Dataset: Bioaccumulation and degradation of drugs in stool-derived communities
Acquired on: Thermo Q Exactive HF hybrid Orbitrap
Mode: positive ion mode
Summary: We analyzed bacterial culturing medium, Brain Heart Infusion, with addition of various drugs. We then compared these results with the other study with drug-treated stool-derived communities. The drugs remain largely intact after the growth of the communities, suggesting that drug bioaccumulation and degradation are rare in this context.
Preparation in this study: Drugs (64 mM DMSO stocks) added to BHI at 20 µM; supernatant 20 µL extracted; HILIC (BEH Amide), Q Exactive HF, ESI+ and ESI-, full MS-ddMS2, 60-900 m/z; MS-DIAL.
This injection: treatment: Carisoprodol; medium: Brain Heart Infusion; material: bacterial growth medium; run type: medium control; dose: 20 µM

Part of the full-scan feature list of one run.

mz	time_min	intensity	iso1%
72.081	0.34	4.1e6	-
142.962	0.34	3.2e6	14
464.723	0.34	2.7e6	18
140.962	0.34	2.6e6	-
233.915	0.34	2.3e6	-
115.123	0.34	2.2e6	-
88.076	0.34	2.1e6	-
235.913	0.34	1.9e6	-
142.959	0.34	1.8e6	-
111.969	0.34	1.6e6	-
144.975	0.34	1.4e6	-
112.095	0.34	1.3e6	-
145.979	0.34	1.3e6	-
144.989	0.34	1.3e6	-
286.892	0.34	1.2e6	-
366.798	0.34	1.1e6	-
145.170	0.34	1.1e6	-
145.014	0.34	1.0e6	-
130.966	0.34	1.0e6	-
137.107	0.34	9.8e5	-
130.098	0.34	9.4e5	-
74.096	0.34	9.1e5	-
141.954	0.34	9.1e5	-
129.102	0.34	8.7e5	-
100.932	0.34	8.4e5	-
147.978	0.34	8.3e5	-
143.154	0.34	8.2e5	-
95.974	0.34	8.2e5	-
291.884	0.34	7.5e5	-
141.952	0.34	6.6e5	-
97.076	0.34	6.6e5	-
462.727	0.34	6.3e5	31
144.951	0.34	6.0e5	-
98.962	0.34	5.6e5	-
112.076	0.34	5.5e5	-
141.990	0.34	5.5e5	-
96.962	0.34	5.4e5	-
114.964	0.34	5.4e5	-
212.074	0.34	5.4e5	-
314.850	0.34	5.2e5	-
338.803	0.34	5.1e5	-
144.948	0.34	4.6e5	-
147.013	0.34	4.6e5	-
142.123	0.34	3.9e5	-
96.972	0.34	3.8e5	-
368.794	0.34	3.7e5	-
112.956	0.34	3.6e5	-
197.129	0.34	3.5e5	-
99.011	0.34	3.4e5	-
98.972	0.34	3.3e5	-
285.894	0.34	3.9e6	-
118.065	0.34	3.1e6	-
326.920	0.34	3.1e6	-
143.959	0.34	2.9e6	-
336.803	0.34	2.8e6	-
180.159	0.34	1.8e6	-
303.904	0.34	1.7e6	-
364.798	0.34	1.6e6	-
405.824	0.34	1.6e6	-
72.938	0.34	1.5e6	-
313.144	0.34	1.3e6	-
145.954	0.34	1.2e6	-
128.951	0.34	1.1e6	-
161.970	0.34	9.3e5	-
332.911	0.34	8.9e5	-
144.987	0.34	7.7e5	-
318.887	0.34	7.5e5	-
183.985	0.34	7.3e5	-
116.972	0.34	7.3e5	-
377.829	0.34	6.3e5	-
89.060	0.34	6.0e5	-
506.751	0.34	5.8e5	-
304.903	0.34	4.5e5	-
144.992	0.34	4.4e5	-
403.828	0.34	4.3e5	-
108.518	0.34	4.2e5	-
210.058	0.34	4.1e5	-
313.929	0.34	4.1e5	-
160.969	0.34	4.0e5	-
309.895	0.34	3.9e5	-
361.820	0.34	3.7e5	-
140.996	0.35	2.5e6	-
141.983	0.35	1.9e6	-
188.979	0.35	1.1e6	-
199.189	0.35	1.1e6	-
327.918	0.35	1.0e6	-
142.991	0.35	9.5e5	-
107.071	0.35	9.1e5	-
355.876	0.35	6.2e5	-
177.980	0.35	4.9e5	-
279.159	0.35	4.7e5	-
90.055	0.36	2.6e6	-
589.397	0.36	1.7e6	35
536.165	0.36	1.1e6	37
708.511	0.36	6.7e5	54
680.480	0.36	5.5e5	53
125.972	0.36	4.8e5	-
152.995	0.36	3.5e5	-
160.964	0.36	3.2e5	-
433.819	0.36	7.6e5	-
663.454	0.36	3.4e5	-
166.098	0.37	1.7e6	-
110.522	0.37	1.4e6	-
488.194	0.37	1.2e6	-
129.959	0.37	7.3e5	-
403.233	0.37	6.4e5	-
400.845	0.37	5.8e5	-
228.007	0.37	5.4e5	-
218.154	0.37	3.7e5	-
180.022	0.37	3.3e5	-
205.144	0.38	2.5e6	-
125.071	0.38	1.9e6	-
226.012	0.38	1.2e6	-
358.201	0.38	9.3e5	-
477.365	0.38	6.6e5	-
207.124	0.38	4.8e5	-
230.140	0.38	4.2e5	-
660.577	0.38	3.8e5	-
569.406	0.38	3.4e6	-
87.044	0.38	3.0e6	-
60.045	0.38	2.2e6	-
351.235	0.38	1.9e6	-
338.342	0.38	1.4e6	30
177.112	0.38	1.2e6	-
605.392	0.38	7.1e5	-
228.196	0.38	6.2e5	-
181.014	0.38	4.0e5	-
192.138	0.38	3.4e5	-
559.165	0.39	3.8e6	32
600.192	0.39	3.3e6	-
179.154	0.39	2.3e6	-
213.139	0.39	2.0e6	-
217.107	0.39	1.0e6	-
188.128	0.39	5.5e5	-
211.087	0.40	4.4e6	-
172.956	0.40	3.5e6	-
359.316	0.40	2.3e6	-
130.050	0.40	2.0e6	-
248.148	0.40	1.7e6	-
454.262	0.40	1.7e6	-
500.267	0.40	1.1e6	-
250.165	0.40	1.1e6	-
369.246	0.40	1.1e6	-
174.953	0.40	8.6e5	-
602.193	0.40	8.1e5	-
147.113	0.40	7.8e5	-
381.298	0.40	7.2e5	-
213.983	0.40	7.1e5	-
175.119	0.40	7.0e5	-
165.139	0.40	7.0e5	-
331.284	0.40	3.6e6	20
572.161	0.40	3.4e6	27
234.132	0.40	2.5e6	21
426.230	0.40	1.8e6	-
135.092	0.40	1.4e6	-
472.236	0.40	1.3e6	-
218.175	0.40	1.1e6	-
313.273	0.40	1.0e6	-
151.123	0.40	9.1e5	-
376.342	0.40	8.7e5	-
64.016	0.40	6.7e5	-
80.050	0.40	4.7e5	-
299.137	0.41	4.4e6	-
531.134	0.41	3.8e6	21
395.277	0.41	3.1e6	-
222.185	0.41	2.1e6	-
104.071	0.41	1.9e6	-
373.295	0.41	1.8e6	-
65.545	0.41	1.8e6	-
69.070	0.41	1.8e6	-
278.208	0.41	1.8e6	-
262.367	0.41	1.7e6	-
355.285	0.41	1.7e6	-
260.003	0.41	1.7e6	-
319.234	0.41	1.6e6	-
348.311	0.41	1.4e6	-
65.546	0.41	1.3e6	-
334.270	0.41	1.2e6	-
224.113	0.41	9.3e5	-
156.138	0.41	8.0e5	-
202.996	0.41	6.9e5	-
570.166	0.41	6.3e5	-
103.050	0.41	5.4e5	-
199.113	0.41	4.4e6	-
362.290	0.41	4.3e6	-
345.263	0.41	1.8e6	-
73.065	0.41	1.4e6	-
311.185	0.41	1.3e6	-
229.133	0.41	1.1e6	-
171.149	0.41	8.7e5	-
150.091	0.41	6.9e5	-
202.123	0.41	6.8e5	-
76.559	0.41	6.4e5	-
91.055	0.41	6.1e5	-
240.123	0.41	5.6e5	-
135.081	0.41	5.3e5	-
95.086	0.41	4.2e5	-
138.091	0.42	2.7e6	-
149.117	0.42	2.3e6	-
170.118	0.42	2.2e6	-
223.988	0.42	1.9e6	-
184.133	0.42	1.6e6	-
112.018	0.42	1.4e6	-
151.075	0.42	1.2e6	-
146.060	0.42	1.2e6	-
305.218	0.42	8.8e5	-
164.107	0.42	7.7e5	-
148.060	0.42	7.2e5	-
116.107	0.42	7.1e5	-
336.202	0.42	6.6e5	-
174.091	0.42	6.5e5	-
83.061	0.42	6.2e5	-
236.128	0.42	5.9e5	-
109.522	0.42	4.9e5	-
150.058	0.42	4.6e5	-
181.993	0.42	4.4e5	-
135.084	0.42	4.3e5	-
185.983	0.42	4.2e5	-
185.092	0.42	3.9e5	-
202.107	0.42	3.5e5	-
186.149	0.42	3.3e5	-
181.134	0.43	4.0e6	-
227.175	0.43	4.0e6	-
231.113	0.43	4.0e6	16
193.170	0.43	3.9e6	-
89.507	0.43	3.7e6	-
111.020	0.43	3.3e6	-
213.160	0.43	3.2e6	-
116.144	0.43	3.0e6	-
224.012	0.43	3.0e6	-
326.920	0.43	2.9e6	80
430.200	0.43	2.8e6	-
135.102	0.43	2.7e6	-
110.522	0.43	2.7e6	-
207.186	0.43	2.7e6	-
181.988	0.43	2.4e6	-
193.134	0.43	2.3e6	-
393.122	0.43	2.2e6	-
359.819	0.43	2.2e6	-
207.113	0.43	2.1e6	-
179.118	0.43	2.1e6	-
95.061	0.43	1.8e6	-
368.127	0.43	1.7e6	-
120.045	0.43	1.7e6	-
354.111	0.43	1.6e6	-
97.515	0.43	1.5e6	-
168.102	0.43	1.5e6	-
274.274	0.43	1.4e6	-
230.117	0.43	1.4e6	-
209.129	0.43	1.4e6	-
169.977	0.43	1.3e6	-
196.097	0.43	1.3e6	-
327.918	0.43	1.3e6	-
182.118	0.43	1.3e6	-
65.006	0.43	1.2e6	-
253.155	0.43	1.2e6	-
166.123	0.43	1.2e6	-
342.181	0.43	1.2e6	-
405.824	0.43	1.1e6	-
246.862	0.43	1.1e6	-
422.347	0.43	1.1e6	-
218.118	0.43	1.1e6	-
219.113	0.43	1.1e6	-
219.174	0.43	1.0e6	-
267.170	0.43	9.7e5	-
148.076	0.43	9.7e5	-
122.060	0.43	9.6e5	-
201.102	0.43	9.4e5	-
194.117	0.43	9.3e5	-
350.100	0.43	9.0e5	-
192.102	0.43	8.8e5	-
307.900	0.43	8.8e5	-
160.097	0.43	8.2e5	-
224.128	0.43	7.7e5	-
343.058	0.43	7.6e5	-
173.092	0.43	7.4e5	-
208.097	0.43	7.4e5	-
407.825	0.43	7.3e5	-
177.102	0.43	7.3e5	-
205.017	0.43	7.2e5	-
286.892	0.43	6.8e5	-
221.129	0.43	6.6e5	-
127.039	0.43	6.4e5	-
464.723	0.43	5.7e5	-
242.139	0.43	5.6e5	-
246.113	0.43	5.4e5	-
343.223	0.43	5.3e5	-
206.081	0.43	5.1e5	-
182.941	0.43	4.9e5	-
107.518	0.43	4.9e5	-
218.102	0.43	4.9e5	-
237.123	0.43	4.6e5	-
222.112	0.43	4.1e5	-
233.129	0.43	4.0e5	-
262.075	0.43	4.0e5	-
179.082	0.43	3.9e5	-
94.065	0.43	3.7e5	-
200.996	0.43	4.1e6	-
210.112	0.43	2.8e6	-
164.071	0.43	2.7e6	-
433.819	0.43	1.8e6	-
178.086	0.43	1.7e6	-
285.893	0.43	1.7e6	-
356.254	0.43	1.6e6	-
453.307	0.43	1.4e6	-
196.133	0.43	1.3e6	-
183.149	0.43	1.1e6	-
301.212	0.43	9.9e5	-
332.911	0.43	9.6e5	-
247.144	0.43	9.4e5	-
136.076	0.43	9.1e5	-
532.010	0.43	8.9e5	-
212.141	0.43	8.0e5	-
191.118	0.43	7.8e5	-
427.106	0.43	7.7e5	-
505.749	0.43	7.3e5	-
271.202	0.43	6.9e5	-
170.081	0.43	6.7e5	-
175.087	0.43	6.7e5	-
252.171	0.43	6.4e5	-
107.033	0.43	6.1e5	-
198.112	0.43	5.9e5	-
193.097	0.43	5.7e5	-
400.845	0.43	5.7e5	-
266.150	0.43	5.6e5	-
172.133	0.43	5.6e5	-
235.108	0.43	5.5e5	-
169.134	0.43	5.4e5	-
384.213	0.43	5.1e5	-
205.097	0.43	4.6e5	-
189.102	0.43	4.5e5	-
142.123	0.43	4.2e5	-
176.071	0.43	4.2e5	-
228.007	0.43	3.9e5	-
92.037	0.43	3.8e5	-
183.113	0.44	3.6e6	-
166.086	0.44	3.5e6	8
386.080	0.44	3.2e6	21
287.197	0.44	1.8e6	-
158.081	0.44	1.6e6	-
120.081	0.44	1.3e6	-
354.239	0.44	1.1e6	-
169.061	0.44	9.2e5	-
311.196	0.44	9.1e5	-
146.081	0.44	8.9e5	-
61.281	0.44	8.2e5	-
230.140	0.44	7.5e5	-
120.066	0.44	6.0e5	-
326.047	0.44	5.6e5	-
91.022	0.44	5.4e5	-
324.064	0.44	5.4e5	-
61.282	0.44	5.0e5	-
246.126	0.44	4.9e5	-
182.995	0.44	4.5e5	-
163.087	0.44	4.4e5	-
90.055	0.45	2.6e6	-
124.076	0.45	1.8e6	-
107.053	0.45	8.5e5	-
160.076	0.45	6.7e5	-
126.055	0.45	6.3e5	-
127.087	0.45	5.4e5	-
384.064	0.45	5.3e5	-
306.121	0.45	4.9e5	-
215.139	0.45	4.7e5	-
106.050	0.45	3.4e5	-
133.076	0.45	1.6e6	-
108.081	0.45	1.1e6	-
130.086	0.45	1.0e6	-
192.113	0.45	9.4e5	-
318.887	0.45	5.8e5	-
268.051	0.45	5.8e5	-
360.023	0.45	5.4e5	-
126.074	0.45	4.6e5	-
515.983	0.45	4.4e5	-
130.065	0.45	4.0e5	-
341.924	0.45	3.8e5	-
122.097	0.46	4.3e6	9
220.144	0.46	2.6e6	-
188.093	0.46	2.5e6	-
370.052	0.46	2.0e6	16
151.087	0.46	1.8e6	-
188.074	0.46	1.7e6	-
300.171	0.46	1.2e6	-
379.106	0.46	1.2e6	-
286.155	0.46	7.2e5	-
358.176	0.46	5.1e5	-
338.342	0.46	4.9e5	-
149.023	0.46	4.4e5	-
155.118	0.46	4.1e5	-
281.022	0.47	3.5e6	10
128.071	0.47	2.7e6	-
239.995	0.47	2.5e6	-
385.926	0.47	2.0e6	13
61.040	0.47	1.2e6	-
140.107	0.47	9.2e5	-
201.991	0.47	9.0e5	-
427.062	0.47	5.9e5	-
410.171	0.47	3.8e5	-
157.097	0.47	3.7e5	-
336.084	0.47	3.6e5	-
